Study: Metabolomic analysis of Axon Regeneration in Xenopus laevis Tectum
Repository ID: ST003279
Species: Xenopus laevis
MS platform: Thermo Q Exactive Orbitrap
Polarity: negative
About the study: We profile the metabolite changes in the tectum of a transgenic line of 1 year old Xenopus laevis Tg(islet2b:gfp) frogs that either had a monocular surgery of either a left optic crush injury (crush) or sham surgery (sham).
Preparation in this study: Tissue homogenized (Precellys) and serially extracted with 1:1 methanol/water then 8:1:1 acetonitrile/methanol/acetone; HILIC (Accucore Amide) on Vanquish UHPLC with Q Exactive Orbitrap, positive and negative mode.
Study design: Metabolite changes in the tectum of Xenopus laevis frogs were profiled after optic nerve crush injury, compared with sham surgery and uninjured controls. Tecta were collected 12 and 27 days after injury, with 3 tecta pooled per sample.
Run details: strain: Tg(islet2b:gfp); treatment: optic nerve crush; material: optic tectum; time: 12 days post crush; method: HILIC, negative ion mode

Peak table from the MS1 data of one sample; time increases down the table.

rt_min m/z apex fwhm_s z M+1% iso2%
4.09 259.0503 1.6e4 5 - - -
4.09 172.0762 1.3e4 10 - - -
4.09 172.0552 1.3e4 10 - - -
4.09 148.9491 1.3e4 7 - - -
4.09 174.8643 1.0e4 10 - - -
4.09 172.1178 9.1e3 8 - - -
4.13 180.9727 2.4e4 9 - - -
4.13 293.0899 1.8e4 7 - - -
4.15 135.0750 1.3e5 8 - - -
4.15 156.0559 7.2e4 9 - - -
4.15 172.0646 3.6e4 6 - - -
4.15 172.1086 2.8e4 6 - - -
4.15 206.0126 2.6e4 15 - - -
4.15 171.8704 1.7e4 7 - - -
4.15 136.9089 1.4e4 10 - - -
4.15 294.9825 1.3e4 12 - - -
4.15 311.1693 1.1e4 8 - - -
4.15 128.8771 9.6e3 10 - - -
4.16 107.9848 3.7e4 5 - - -
4.16 300.0972 3.6e4 10 - - -
4.16 383.1578 3.3e4 12 - - -
4.16 382.1640 3.0e4 7 - - -
4.16 224.0773 3.0e4 6 - - -
4.16 172.1112 2.5e4 8 - - -
4.16 172.0946 2.3e4 5 - - -
4.18 441.6820 2.5e4 4 - - -
4.20 860.8931 2.0e4 7 - - -
4.23 158.9778 1.0e5 35 - - -
4.23 256.8221 9.1e4 12 - - -
4.23 253.8268 9.0e4 8 - - -
4.23 174.0870 4.9e4 5 - - -
4.23 528.2865 4.7e4 9 - - -
4.23 219.8450 4.7e4 8 - - -
4.23 83.9741 3.5e4 9 - - -
4.25 148.0065 1.1e5 10 - - -
4.25 130.0499 7.7e4 10 - - -
4.25 117.0546 7.7e4 25 - - -
4.25 258.8191 6.7e4 37 - - -
4.25 612.3311 6.1e4 13 - - -
4.25 87.7087 6.1e4 10 - - -
4.25 194.9881 4.4e4 7 - - -
4.25 225.8972 3.5e4 8 - - -
4.27 524.2785 1.3e5 16 - - -
4.27 172.0910 1.2e5 19 - - -
4.27 94.9893 1.0e5 22 - - -
4.27 90.5178 9.6e4 34 - - -
4.27 91.4905 9.5e4 8 - - -
4.27 500.2789 7.8e4 14 - - -
4.27 219.0903 6.0e4 19 - - -
4.27 252.1089 4.9e4 13 - - -
4.27 556.3180 4.8e4 8 - - -
4.27 181.8992 3.3e4 8 - - -
4.29 87.7132 9.1e4 6 - - -
4.29 87.7129 8.9e4 27 - - -
4.29 98.0235 8.3e4 5 - - -
4.29 299.8663 4.6e4 9 - - -
4.30 540.3311 1.3e5 15 - - -
4.30 199.7989 1.1e5 10 - - -
4.30 87.7108 9.8e4 10 - - -
4.30 165.8431 7.7e4 15 - - -
4.30 898.3373 4.5e4 8 - - -
4.32 145.9408 1.1e5 34 - - -
4.32 179.9021 1.1e5 17 - - -
4.32 144.9908 7.2e4 37 - - -
4.32 125.8981 4.8e4 14 - - -
4.34 538.3155 1.2e5 15 - - -
4.34 126.9793 1.1e5 18 - - -
4.34 159.8592 1.1e5 14 - - -
4.34 182.8961 1.0e5 31 - - -
4.34 231.9315 9.4e4 17 - - -
4.34 203.9467 8.3e4 25 - - -
4.34 165.0004 8.3e4 26 - - -
4.34 132.8660 8.1e4 22 - - -
4.34 879.1746 7.7e4 36 - - -
4.34 209.0614 6.6e4 17 - - -
4.34 265.8512 6.2e4 14 - - -
4.34 183.8339 6.1e4 20 - - -
4.34 328.1281 6.0e4 9 - - -
4.34 135.9700 6.0e4 5 - - -
4.34 224.0771 4.7e4 17 - - -
4.36 206.8398 1.0e5 17 - - -
4.36 90.9525 9.5e4 17 - - -
4.36 125.8992 8.3e4 14 - - -
4.36 240.1088 8.1e4 19 - - -
4.36 180.0520 7.6e4 28 - - -
4.36 228.9939 6.8e4 34 - - -
4.37 126.9348 1.0e5 32 - - -
4.37 87.7142 1.0e5 22 - - -
4.37 136.9088 7.6e4 10 - - -
4.37 181.0807 6.4e4 36 - - -
4.39 195.8154 1.3e5 5 - - -
4.39 87.7156 1.2e5 22 - - -
4.39 138.0115 8.3e4 32 - - -
4.39 194.9237 5.7e4 26 - - -
4.41 197.8138 1.3e5 7 - - -
4.41 119.0339 1.1e5 23 - - -
4.41 178.0392 6.8e4 9 - - -
4.41 421.2271 5.2e4 22 - - -
4.43 90.9236 5.5e4 16 - - -
4.44 150.0664 1.4e5 24 - - -
4.44 91.0274 1.1e5 7 - - -
4.44 789.4269 1.0e5 25 - - -
4.44 111.0188 9.8e4 34 - - -
4.44 187.0970 9.2e4 27 - - -
4.44 159.0655 6.1e4 17 - - -
4.46 121.0284 1.2e5 16 - - -
4.46 192.0508 1.0e5 37 - - -
4.46 160.0221 6.9e4 23 - - -
4.46 137.0905 6.7e4 10 - - -
4.46 220.0992 4.4e4 10 - - -
4.46 83.9741 4.3e4 16 - - -
4.46 194.9882 4.1e4 9 - - -
4.51 131.0339 1.3e5 29 - - -
4.51 158.0814 1.1e5 10 - - -
4.51 115.0390 1.0e5 30 - - -
4.51 99.0075 9.5e4 28 - - -
4.51 128.0343 6.8e4 30 - - -
4.51 128.9319 6.4e4 22 - - -
4.51 138.0186 6.2e4 37 - - -
4.53 209.0564 1.2e5 21 - - -
4.53 128.0172 7.4e4 30 - - -
4.53 311.9750 4.6e4 12 - - -
4.55 789.4135 7.0e4 7 - - -
4.55 253.8268 6.8e4 21 - - -
4.55 138.9793 5.6e4 19 - - -
4.55 293.1761 4.8e4 24 - - -
4.55 297.8692 3.8e4 6 - - -
4.57 212.9789 1.3e5 9 - - -
4.57 196.8422 1.1e5 19 - - -
4.57 244.9854 1.0e5 40 - - -
4.57 162.9816 9.4e4 23 - - -
4.57 103.0137 8.3e4 35 - - -
4.57 125.8987 8.1e4 19 - - -
4.57 198.8392 6.3e4 20 - - -
4.57 161.0712 4.9e4 21 - - -
4.58 91.4904 1.2e5 13 - - -
4.60 130.0499 9.2e4 20 - - -
4.62 87.7147 9.0e4 24 - - -
4.64 94.0101 1.3e5 39 - - -
4.64 121.0131 1.1e5 39 - - -
4.64 165.8358 4.7e4 27 - - -
4.64 159.0654 4.6e4 7 - - -
4.65 116.0342 1.0e5 34 - - -
4.67 249.9419 1.1e5 14 - - -
4.67 98.0235 1.1e5 13 - - -
4.67 495.7297 9.4e4 21 - - -
4.67 148.0065 7.4e4 16 - - -
4.69 258.0466 1.3e5 13 - - -
4.69 501.7205 1.2e5 12 - - -
4.69 188.9326 1.2e5 17 - - -
4.69 192.9284 1.2e5 6 - - -
4.69 187.8604 1.2e5 14 - - -
4.69 201.1222 1.2e5 32 - - -
4.69 155.8733 1.1e5 6 - - -
4.69 71.0125 9.8e4 20 - - -
4.69 208.8369 8.9e4 7 - - -
4.69 219.0903 8.5e4 14 - - -
4.69 105.9593 6.3e4 10 - - -
4.69 169.8732 6.2e4 5 - - -
4.69 87.7178 6.2e4 14 - - -
4.69 538.3155 3.9e4 7 - - -
4.69 220.0993 3.9e4 7 - - -
4.69 157.8716 3.6e4 6 - - -
4.71 87.7188 6.3e4 9 - - -
4.72 195.8155 1.3e5 14 - - -
4.72 206.8398 9.8e4 6 - - -
4.72 209.0612 7.6e4 6 - - -
4.72 87.7171 7.4e4 21 - - -
4.72 265.8512 7.2e4 16 - - -
4.72 165.8431 6.3e4 5 - - -
4.72 189.8575 5.4e4 21 - - -
4.72 299.8663 4.0e4 9 - - -
4.74 91.4909 7.7e4 6 - - -
4.74 125.0233 6.4e4 27 - - -
4.74 194.9881 4.4e4 5 - - -
4.76 107.0224 6.3e4 10 - - -
4.76 133.0133 2.7e4 9 - - -
4.77 187.0969 3.6e4 5 - - -
4.79 178.9767 3.7e4 8 - - -
4.79 161.0712 3.5e4 6 - - -
4.81 91.8757 4.5e4 7 - - -
4.81 87.7214 4.2e4 14 - - -
4.81 87.7231 3.4e4 10 - - -
4.81 206.8427 2.4e4 9 - - -
4.81 158.0815 2.4e4 10 - - -
4.83 297.9592 3.6e4 14 - - -
4.83 159.0655 2.7e4 9 - - -
4.86 137.0905 2.4e4 10 - - -
4.86 129.0183 2.1e4 7 - - -
4.88 789.4573 6.0e4 5 - - -
4.88 471.7098 5.3e4 12 - - -
4.88 87.7174 3.6e4 7 - - -
4.90 195.8055 7.6e4 9 - - -
4.90 94.9894 6.5e4 5 - - -
4.90 191.9296 2.6e4 17 - - -
4.98 178.9768 2.8e4 16 - - -
5.00 144.9226 6.6e4 4 - - -
5.00 150.8863 1.9e4 12 - - -
5.02 184.0744 1.3e5 4 - - -
5.02 68.9946 1.3e5 4 - - -
5.02 411.6539 1.2e5 4 - - -
5.02 212.9792 1.2e5 4 - - -
5.02 135.9703 1.2e5 8 - - -
5.02 179.9024 1.2e5 4 - - -
5.02 501.7214 1.1e5 4 - - -
5.02 92.9269 1.1e5 7 - - -
5.02 443.6790 1.1e5 5 - - -
5.02 125.8723 1.1e5 6 - - -
5.02 231.9320 1.1e5 4 - - -
5.02 182.8964 1.1e5 4 - - -
5.02 467.7166 1.0e5 5 - - -
5.02 189.8579 1.0e5 6 - - -
5.02 267.8487 9.9e4 5 - - -
5.02 140.9854 9.8e4 5 - - -
5.02 244.9859 9.8e4 4 - - -
5.02 91.0109 9.6e4 7 - - -
5.02 256.8224 9.6e4 5 - - -
5.02 181.8370 9.5e4 5 - - -
5.02 179.8400 9.5e4 5 - - -
5.02 469.7136 9.2e4 4 - - -
5.02 253.8274 9.1e4 4 - - -
5.02 209.0618 9.0e4 6 - - -
5.02 415.6482 9.0e4 4 - - -
5.02 180.9728 8.8e4 4 - - -
5.02 437.6884 8.8e4 5 - - -
5.02 165.0007 8.8e4 8 - - -
5.02 128.8773 8.8e4 5 - - -
5.02 258.8193 8.6e4 12 - - -
5.02 144.9912 8.4e4 6 - - -
5.02 174.0453 8.0e4 4 - - -
5.02 126.9351 7.8e4 6 - - -
5.02 495.7304 7.8e4 4 - - -
5.02 138.0190 6.9e4 6 - - -
5.02 90.9926 6.8e4 8 - - -
5.02 188.9330 6.7e4 4 - - -
5.02 165.8435 6.6e4 6 - - -
5.02 105.9595 6.5e4 7 - - -
5.02 471.7106 6.4e4 5 - - -
5.02 171.8706 5.8e4 4 - - -
5.02 261.8135 5.8e4 6 - - -
5.02 94.9239 5.8e4 7 - - -
5.02 144.9768 5.4e4 6 - - -
5.02 194.9884 4.7e4 9 - - -
5.02 157.8714 4.7e4 13 - - -
5.02 245.9477 3.7e4 5 - - -
5.02 465.7192 3.5e4 12 - - -
5.02 194.9241 3.1e4 4 - - -
5.04 169.8736 9.0e4 3 - - -
5.04 386.0753 4.9e4 8 - - -
5.05 126.9793 2.2e4 15 - - -
5.05 87.7212 2.2e4 14 - - -
5.07 138.8591 5.8e4 8 - - -
5.07 789.4953 2.7e4 13 - - -
5.09 91.0115 1.1e5 12 - - -
5.09 189.9310 9.6e4 5 - - -
5.12 195.8034 1.3e4 5 - - -
5.12 409.1918 7.1e3 12 - - -
5.14 208.9343 5.2e4 4 - - -
5.14 244.0958 4.6e4 15 - - -
5.14 421.2271 2.3e4 22 - - -
5.14 256.0595 2.0e4 6 - - -
5.14 297.9593 1.9e4 5 - - -
5.14 344.9793 1.8e4 9 - - -
5.14 168.9887 1.7e4 5 - - -
5.14 142.9809 1.7e4 7 - - -
5.14 163.8966 1.6e4 9 - - -
5.14 173.8676 1.5e4 7 - - -
5.14 294.9824 1.5e4 7 - - -
5.14 155.8650 1.4e4 5 - - -
5.14 127.0003 1.3e4 7 - - -
5.14 176.8889 1.2e4 5 - - -
5.14 325.1845 9.9e3 10 - - -
5.14 187.0971 9.6e3 8 - - -
5.14 239.9129 9.3e3 13 - - -
5.16 110.8980 1.3e5 5 - - -
5.16 120.9268 1.3e5 5 - - -
5.16 102.9557 1.2e5 5 - - -
5.16 381.1606 1.2e5 6 1 29 40
5.16 250.1118 1.1e5 5 - - -
5.16 236.0960 9.3e4 5 - - -
5.16 126.8800 9.1e4 6 - - -
5.16 222.0802 8.4e4 5 - - -
5.16 232.1092 7.6e4 4 - - -
5.16 125.8993 7.4e4 4 - - -
5.16 260.1408 7.0e4 4 - - -
5.16 148.0065 6.5e4 13 - - -
5.16 212.9789 6.3e4 14 - - -
5.16 265.8512 6.0e4 5 - - -
5.16 246.1249 5.9e4 6 - - -
5.16 196.9465 5.8e4 12 - - -
5.16 174.8643 5.5e4 4 - - -
5.16 104.9528 5.0e4 5 - - -
5.16 165.8358 4.9e4 5 - - -
5.16 135.9701 4.5e4 5 - - -
5.16 252.1090 4.3e4 5 - - -
5.16 202.8917 4.3e4 12 - - -
5.16 187.1066 4.1e4 7 - - -
5.16 180.9726 3.8e4 4 - - -
5.16 168.8748 3.8e4 7 - - -
5.16 184.8860 3.6e4 6 - - -
5.16 219.0905 3.1e4 5 - - -
5.16 391.1895 3.0e4 12 - - -
5.16 192.8629 3.0e4 4 - - -
5.16 305.9636 2.2e4 6 - - -
5.16 182.8340 2.2e4 5 - - -
5.16 181.8994 2.1e4 24 - - -
5.16 264.1357 2.0e4 12 - - -
5.16 131.0344 1.8e4 5 - - -
5.16 345.1839 1.6e4 6 - - -
5.16 168.8569 1.5e4 5 - - -
5.16 264.8613 1.5e4 10 - - -
5.16 307.9612 1.5e4 5 - - -
5.16 336.0784 1.3e4 6 - - -
5.16 211.0586 1.2e4 6 - - -
5.16 254.1067 1.0e4 6 - - -
5.16 117.0546 1.0e4 5 - - -
5.16 254.8324 9.3e3 6 - - -
5.16 224.8034 8.3e3 13 - - -
5.16 287.0783 7.3e3 12 - - -
5.18 120.9279 3.1e4 6 - - -
5.18 186.9177 2.7e4 12 - - -
5.18 182.0220 2.5e4 12 - - -
5.18 194.8600 1.9e4 4 - - -
5.18 238.8583 1.8e4 6 - - -
5.18 100.0029 1.6e4 17 - - -
5.18 260.8511 1.4e4 5 - - -
5.18 280.9087 1.4e4 6 - - -
5.18 258.9160 1.3e4 7 - - -
5.18 287.1519 1.1e4 6 - - -
5.18 151.0253 1.1e4 10 - - -
5.18 273.8932 8.7e3 16 - - -
5.21 160.8430 8.4e4 6 - - -
5.21 418.0812 9.3e3 6 - - -
5.21 132.8640 7.6e3 5 - - -
5.25 194.9148 2.7e4 14 - - -
5.25 423.2075 1.8e4 13 - - -
5.25 285.9088 9.3e3 7 - - -
5.25 129.9748 7.5e3 6 - - -
5.25 103.0137 6.9e3 10 - - -
5.25 348.8229 5.8e3 15 - - -
5.25 311.1689 5.7e3 6 - - -
5.25 300.0316 5.7e3 16 - - -
5.25 329.1318 5.7e3 10 - - -
5.25 338.7939 5.6e3 15 - - -
5.25 310.0026 5.0e3 8 - - -
5.25 288.9059 4.9e3 18 - - -
5.25 207.9308 4.6e3 5 - - -
5.28 212.9207 7.0e4 17 - - -
5.28 157.8716 4.5e4 10 - - -
5.28 68.9944 2.9e4 13 - - -
5.28 221.8004 2.5e4 6 - - -
5.28 296.8826 2.1e4 8 - - -
5.28 159.8687 2.0e4 6 - - -
5.28 223.7984 1.8e4 6 - - -
5.28 321.2107 1.2e4 6 - - -
5.28 270.8799 1.0e4 9 - - -
5.28 274.0063 1.0e4 17 - - -
5.28 260.0390 9.9e3 14 - - -
5.28 139.0010 9.7e3 9 - - -
5.28 218.9631 9.4e3 25 - - -
5.28 332.1233 8.5e3 14 - - -
5.28 334.0761 8.3e3 6 - - -
5.28 146.0450 7.6e3 5 - - -
5.28 188.9147 6.5e3 6 - - -
5.28 144.8940 6.2e3 12 - - -
5.28 268.7936 4.4e3 12 - - -
5.30 254.1247 4.3e4 6 - - -
5.30 282.0380 3.5e4 7 - - -
5.30 266.0885 2.8e4 4 - - -
5.30 286.8539 1.6e4 15 - - -
5.30 276.8249 1.5e4 4 - - -
5.30 322.1122 1.1e4 6 - - -
5.30 165.0217 1.0e4 12 - - -
5.30 288.8511 9.0e3 9 - - -
5.30 145.9488 8.9e3 7 - - -
5.30 191.0000 7.2e3 5 - - -
5.30 236.0778 7.0e3 3 - - -
5.30 178.0715 5.9e3 7 - - -
5.30 144.8928 5.9e3 6 - - -
5.30 172.1004 5.6e3 12 - - -
5.30 166.9148 5.5e3 9 - - -
5.30 298.8808 5.3e3 7 - - -
5.30 433.2362 4.8e3 8 - - -
5.30 218.1297 4.7e3 8 - - -
5.32 144.9225 1.9e4 4 - - -
5.35 136.8610 1.2e5 5 - - -
5.35 157.8703 2.8e4 4 - - -
5.35 307.9612 1.1e4 10 - - -
5.35 275.0075 5.8e3 16 - - -
5.35 258.9849 5.1e3 15 - - -
5.35 395.1761 4.9e3 8 - - -
5.37 172.8672 1.2e5 9 - - -
5.37 138.8592 1.0e5 8 - - -
5.37 164.8355 9.6e4 9 - - -
5.37 381.1606 8.7e4 9 1 22 -
5.37 125.8993 7.8e4 9 1 8 31
5.37 256.0497 7.4e4 9 - - -
5.37 182.8962 5.9e4 7 - - -
5.37 125.8981 5.7e4 9 1 10 43
5.37 157.8714 5.3e4 5 - - -
